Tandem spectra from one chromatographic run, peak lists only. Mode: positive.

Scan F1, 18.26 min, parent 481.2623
(86.0959, 17)
(132.1018, 8)
(391.3098, 4)
(481.2621, 100)

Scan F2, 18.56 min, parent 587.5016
(250.1780, 7)
(585.3941, 5)
(587.4996, 100)

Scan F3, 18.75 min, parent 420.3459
(114.0916, 5)
(122.0583, 10)
(149.0231, 23)
(420.3451, 100)

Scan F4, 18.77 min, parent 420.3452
(114.0918, 6)
(122.0578, 19)
(127.1481, 4)
(149.0240, 14)
(420.3449, 100)

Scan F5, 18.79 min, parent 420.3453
(114.0917, 5)
(122.0577, 22)
(149.0237, 24)
(420.3443, 100)

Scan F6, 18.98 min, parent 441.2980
(91.0543, 100)
(92.0581, 3)
(350.2910, 10)
(439.3401, 9)
(441.2963, 57)

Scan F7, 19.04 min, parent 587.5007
(587.4119, 7)
(587.4996, 100)

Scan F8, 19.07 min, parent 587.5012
(587.4139, 6)
(587.4994, 100)

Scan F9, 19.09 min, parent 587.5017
(587.4096, 5)
(587.4989, 100)

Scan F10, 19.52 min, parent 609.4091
(200.9526, 12)
(327.2270, 6)
(609.4122, 100)

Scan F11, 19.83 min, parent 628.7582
(627.3152, 5)
(628.7581, 97)
(629.0927, 100)

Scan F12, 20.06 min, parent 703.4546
(226.9523, 2)
(703.4551, 100)

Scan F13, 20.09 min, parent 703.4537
(226.9510, 1)
(703.4536, 100)

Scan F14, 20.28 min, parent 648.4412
(647.4271, 7)
(647.7669, 5)
(648.1037, 80)
(648.4377, 100)
(648.7725, 52)

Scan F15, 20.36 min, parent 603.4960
(319.2227, 3)
(321.2389, 44)
(322.2417, 8)
(601.4762, 16)
(603.4930, 100)

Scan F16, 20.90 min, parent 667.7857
(115.0874, 4)
(667.7864, 100)

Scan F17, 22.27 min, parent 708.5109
(439.2038, 26)
(440.2061, 9)
(495.2654, 100)
(496.2690, 30)
(497.2734, 5)
(551.3275, 52)
(552.3315, 19)
(607.3907, 14)
(608.3939, 6)
(663.4537, 81)
(664.4547, 23)
(665.4553, 6)
(706.1473, 27)
(706.4822, 26)
(706.8154, 20)
(708.5101, 94)

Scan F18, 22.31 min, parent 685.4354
(685.4337, 100)

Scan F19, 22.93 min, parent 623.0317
(393.9704, 35)
(455.9886, 43)
(475.9934, 36)
(540.0070, 91)
(623.0302, 100)

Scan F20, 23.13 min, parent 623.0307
(331.9521, 29)
(393.9729, 29)
(413.9798, 24)
(477.9897, 36)
(540.0060, 84)
(558.0154, 33)
(623.0325, 100)

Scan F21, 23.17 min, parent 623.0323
(331.9535, 20)
(393.9680, 30)
(413.9764, 22)
(415.9713, 22)
(475.9939, 27)
(477.9886, 36)
(540.0071, 63)
(558.0183, 23)
(623.0303, 100)

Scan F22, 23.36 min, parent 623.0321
(269.9376, 17)
(289.9441, 17)
(331.9554, 27)
(351.9605, 22)
(353.9558, 12)
(393.9714, 45)
(413.9770, 20)
(415.9718, 23)
(455.9865, 28)
(475.9923, 25)
(477.9917, 40)
(540.0057, 71)
(558.0153, 26)
(623.0327, 100)

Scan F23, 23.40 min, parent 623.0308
(269.9370, 16)
(289.9433, 16)
(331.9510, 21)
(351.9615, 18)
(393.9718, 39)
(413.9774, 20)
(415.9726, 17)
(455.9875, 23)
(475.9928, 23)
(477.9890, 42)
(540.0059, 79)
(558.0173, 26)
(623.0315, 100)

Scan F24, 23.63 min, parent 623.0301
(125.9905, 8)
(269.9358, 9)
(289.9446, 15)
(291.9403, 13)
(331.9545, 22)
(351.9607, 19)
(353.9540, 10)
(393.9709, 36)
(413.9754, 24)
(415.9737, 23)
(455.9881, 23)
(475.9922, 30)
(477.9902, 44)
(540.0070, 70)
(558.0140, 27)
(623.0303, 100)

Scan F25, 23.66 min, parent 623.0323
(269.9355, 11)
(289.9424, 25)
(290.9285, 11)
(291.9394, 12)
(331.9556, 23)
(351.9612, 13)
(393.9692, 39)
(413.9779, 20)
(415.9706, 15)
(455.9879, 22)
(475.9951, 28)
(477.9890, 45)
(540.0053, 83)
(541.0104, 11)
(558.0175, 34)
(623.0308, 100)

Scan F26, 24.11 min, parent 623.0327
(290.9284, 18)
(331.9552, 39)
(351.9589, 26)
(393.9705, 40)
(413.9757, 27)
(415.9738, 19)
(455.9884, 26)
(475.9932, 29)
(477.9909, 47)
(540.0051, 83)
(558.0153, 26)
(623.0297, 100)

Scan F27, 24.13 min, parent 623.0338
(125.9912, 15)
(331.9547, 17)
(393.9715, 35)
(455.9877, 27)
(475.9939, 30)
(477.9892, 34)
(540.0063, 63)
(558.0191, 30)
(623.0311, 100)

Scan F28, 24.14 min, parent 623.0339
(125.9918, 28)
(289.9452, 27)
(331.9547, 29)
(351.9613, 39)
(393.9728, 50)
(413.9744, 24)
(455.9885, 31)
(475.9961, 26)
(477.9908, 48)
(540.0048, 73)
(558.0200, 30)
(623.0317, 100)

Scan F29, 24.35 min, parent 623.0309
(331.9550, 36)
(393.9729, 50)
(413.9762, 37)
(415.9738, 26)
(475.9963, 35)
(477.9914, 37)
(540.0126, 85)
(623.0312, 100)

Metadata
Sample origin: Burkholderia cenocepacia
MS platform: impact II
Preparation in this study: Cultures extracted with ethyl acetate or C18 SPE; extracts analysed by UPLC-HRMS/MS on a Bruker impact II in positive mode.
Strain: K56-2
Method: positive mode, impact II
Medium: synthetic CF sputum medium (SCFM2)
Genotype: wild type
Title: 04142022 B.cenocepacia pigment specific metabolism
